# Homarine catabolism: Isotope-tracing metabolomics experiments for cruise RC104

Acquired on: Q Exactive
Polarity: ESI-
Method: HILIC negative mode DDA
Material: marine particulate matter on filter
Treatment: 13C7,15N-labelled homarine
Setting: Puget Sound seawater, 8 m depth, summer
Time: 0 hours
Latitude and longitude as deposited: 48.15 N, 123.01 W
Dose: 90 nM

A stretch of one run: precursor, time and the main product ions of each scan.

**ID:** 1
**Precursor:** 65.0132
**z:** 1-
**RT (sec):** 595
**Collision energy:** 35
|mass|rel_int|
|---|---|
|62.0644|6|
|65.0133|1000|
$$$$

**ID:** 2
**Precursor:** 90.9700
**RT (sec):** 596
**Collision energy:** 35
|mass|rel_int|
|---|---|
|50.0024|147|
|54.9663|14|
|59.9661|33|
|64.0181|30|
|74.9895|226|
|75.9609|34|
|90.9701|1000|
$$$$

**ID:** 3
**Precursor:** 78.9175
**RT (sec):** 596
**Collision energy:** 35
|mass|rel_int|
|---|---|
|78.9176|1000|
$$$$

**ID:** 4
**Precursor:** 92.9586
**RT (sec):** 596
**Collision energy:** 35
|mass|rel_int|
|---|---|
|65.0133|129|
|65.9974|62|
|70.0483|58|
|73.0102|123|
|73.0278|55|
|73.0970|47|
|74.9896|69|
|77.0826|52|
|92.9587|1000|
$$$$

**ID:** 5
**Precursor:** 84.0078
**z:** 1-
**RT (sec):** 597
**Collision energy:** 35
|mass|rel_int|
|---|---|
|58.9172|1000|
$$$$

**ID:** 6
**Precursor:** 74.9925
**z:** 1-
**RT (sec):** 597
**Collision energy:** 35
|mass|rel_int|
|---|---|
|59.9660|8|
|74.9926|1000|
$$$$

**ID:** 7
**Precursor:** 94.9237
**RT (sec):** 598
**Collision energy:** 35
|mass|rel_int|
|---|---|
|76.9688|1000|
|94.9238|47|
$$$$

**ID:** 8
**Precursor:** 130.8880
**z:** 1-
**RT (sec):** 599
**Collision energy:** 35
|mass|rel_int|
|---|---|
|130.8881|1000|
|131.0351|6|
$$$$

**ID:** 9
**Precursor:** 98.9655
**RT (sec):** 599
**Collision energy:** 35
|mass|rel_int|
|---|---|
|60.9920|1000|
|63.0191|932|
$$$$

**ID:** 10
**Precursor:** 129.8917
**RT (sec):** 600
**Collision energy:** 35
|mass|rel_int|
|---|---|
|65.0132|9|
|129.8918|1000|
$$$$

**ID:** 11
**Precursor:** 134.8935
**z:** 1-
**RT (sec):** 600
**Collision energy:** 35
|mass|rel_int|
|---|---|
|99.9245|24|
|134.8934|1000|
$$$$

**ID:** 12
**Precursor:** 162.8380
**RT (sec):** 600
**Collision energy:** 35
|mass|rel_int|
|---|---|
|80.9155|19|
|82.0397|5|
|120.0554|6|
|121.0507|33|
|136.0506|11|
|162.8381|1000|
$$$$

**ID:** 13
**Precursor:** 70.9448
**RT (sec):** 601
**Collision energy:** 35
|mass|rel_int|
|---|---|
|50.1412|104|
|59.4279|84|
|59.4880|107|
|61.2922|99|
|70.9448|1000|
$$$$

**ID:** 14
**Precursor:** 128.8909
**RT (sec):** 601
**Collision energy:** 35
|mass|rel_int|
|---|---|
|128.8911|1000|
$$$$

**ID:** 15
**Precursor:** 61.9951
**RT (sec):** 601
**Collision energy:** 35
|mass|rel_int|
|---|---|
|61.9871|1000|
|61.9951|131|
$$$$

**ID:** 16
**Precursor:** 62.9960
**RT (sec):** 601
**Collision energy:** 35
|mass|rel_int|
|---|---|
|62.9961|1000|
$$$$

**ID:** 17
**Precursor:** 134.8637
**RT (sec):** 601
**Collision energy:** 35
|mass|rel_int|
|---|---|
|99.9245|37|
|134.8642|1000|
$$$$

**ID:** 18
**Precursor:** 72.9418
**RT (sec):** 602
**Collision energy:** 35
|mass|rel_int|
|---|---|
|51.8882|110|
|54.4239|116|
|72.9418|1000|
$$$$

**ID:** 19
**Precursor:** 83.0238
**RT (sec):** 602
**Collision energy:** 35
|mass|rel_int|
|---|---|
|53.0249|6|
|55.0628|6|
|56.0003|8|
|66.9580|8|
|83.0238|1000|
$$$$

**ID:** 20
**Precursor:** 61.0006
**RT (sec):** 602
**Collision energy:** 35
|mass|rel_int|
|---|---|
|60.9919|1000|
$$$$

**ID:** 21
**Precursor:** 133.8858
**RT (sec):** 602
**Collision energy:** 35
|mass|rel_int|
|---|---|
|53.9757|5|
|59.9176|6|
|65.0133|20|
|65.9973|11|
|75.9932|7|
|92.0127|6|
|99.9246|9|
|106.0398|6|
|107.0238|22|
|128.0733|6|
|133.8860|1000|
$$$$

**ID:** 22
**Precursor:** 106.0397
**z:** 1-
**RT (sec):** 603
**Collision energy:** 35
|mass|rel_int|
|---|---|
|59.9952|22|
|64.0180|108|
|65.0133|156|
|85.9726|5|
|106.0398|1000|
$$$$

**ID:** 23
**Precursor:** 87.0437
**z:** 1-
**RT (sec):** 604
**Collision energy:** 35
|mass|rel_int|
|---|---|
|53.9902|64|
|78.9377|76|
|79.1140|74|
|87.0439|1000|
$$$$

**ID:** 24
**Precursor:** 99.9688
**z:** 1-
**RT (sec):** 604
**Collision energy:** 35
|mass|rel_int|
|---|---|
|53.9226|198|
|58.0286|1000|
$$$$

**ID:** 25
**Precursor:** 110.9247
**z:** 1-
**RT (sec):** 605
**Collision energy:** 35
|mass|rel_int|
|---|---|
|69.8901|7|
|72.9942|6|
|110.9248|1000|
$$$$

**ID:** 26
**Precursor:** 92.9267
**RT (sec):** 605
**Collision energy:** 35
|mass|rel_int|
|---|---|
|65.0132|47|
|65.9974|19|
|72.9565|15|
|73.0102|38|
|92.9268|1000|
$$$$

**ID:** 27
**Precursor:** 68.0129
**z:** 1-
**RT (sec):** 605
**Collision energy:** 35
|mass|rel_int|
|---|---|
|50.0024|383|
|52.2613|13|
|63.7000|13|
|65.9972|38|
|68.0129|1000|
$$$$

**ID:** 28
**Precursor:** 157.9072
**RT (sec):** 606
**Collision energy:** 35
|mass|rel_int|
|---|---|
|61.9872|1000|
|63.9914|10|
|92.0494|15|
|157.9074|705|
$$$$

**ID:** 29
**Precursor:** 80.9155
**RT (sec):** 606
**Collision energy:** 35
|mass|rel_int|
|---|---|
|80.9156|1000|
|80.9640|14|
|81.0446|10|
$$$$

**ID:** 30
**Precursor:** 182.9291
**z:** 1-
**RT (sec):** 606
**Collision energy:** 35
|mass|rel_int|
|---|---|
|61.9871|1000|
|78.9176|17|
|80.9156|17|
|182.9293|456|
$$$$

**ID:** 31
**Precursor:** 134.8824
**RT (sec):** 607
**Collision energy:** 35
|mass|rel_int|
|---|---|
|75.0075|10|
|99.9246|49|
|134.8825|1000|
$$$$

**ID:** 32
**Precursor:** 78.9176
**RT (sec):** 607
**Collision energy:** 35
|mass|rel_int|
|---|---|
|78.9176|1000|
$$$$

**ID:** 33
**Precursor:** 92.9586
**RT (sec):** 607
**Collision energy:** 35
|mass|rel_int|
|---|---|
|65.0132|226|
|65.9973|88|
|73.0103|134|
|73.0732|65|
|92.9587|1000|
$$$$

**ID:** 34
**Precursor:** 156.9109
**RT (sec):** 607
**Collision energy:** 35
|mass|rel_int|
|---|---|
|61.9871|1000|
|62.9842|16|
|65.0133|15|
|80.9156|18|
|92.0492|12|
|93.0527|70|
|96.9755|23|
|113.0597|14|
|115.0290|10|
|130.0400|45|
|156.9110|349|
$$$$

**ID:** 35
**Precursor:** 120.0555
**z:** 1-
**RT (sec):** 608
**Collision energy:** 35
|mass|rel_int|
|---|---|
|61.9871|101|
|64.0767|20|
|65.0134|38|
|79.0289|63|
|86.0783|26|
|120.0556|1000|
$$$$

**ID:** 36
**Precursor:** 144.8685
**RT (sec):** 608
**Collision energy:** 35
|mass|rel_int|
|---|---|
|53.0655|8|
|72.9420|10|
|74.9390|10|
|77.0133|9|
|83.0490|23|
|86.9561|8|
|101.0595|24|
|118.0399|82|
|144.8687|1000|
$$$$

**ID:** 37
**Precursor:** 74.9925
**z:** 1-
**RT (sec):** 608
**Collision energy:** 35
|mass|rel_int|
|---|---|
|59.9660|11|
|74.9925|1000|
$$$$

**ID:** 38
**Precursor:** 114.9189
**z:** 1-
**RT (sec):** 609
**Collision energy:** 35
|mass|rel_int|
|---|---|
|64.0160|12|
|71.0126|20|
|71.0490|33|
|73.0393|13|
|78.9175|32|
|112.9216|14|
|114.9191|1000|
$$$$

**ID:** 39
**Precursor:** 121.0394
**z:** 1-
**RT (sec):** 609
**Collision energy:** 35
|mass|rel_int|
|---|---|
|78.0621|412|
|93.0333|1000|
|94.0283|394|
|97.0167|361|
|121.0395|621|
$$$$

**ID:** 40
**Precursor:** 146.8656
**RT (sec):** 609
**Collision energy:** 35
|mass|rel_int|
|---|---|
|65.0133|9|
|105.0446|16|
|106.0398|12|
|119.1492|8|
|126.0615|7|
|146.8658|1000|
$$$$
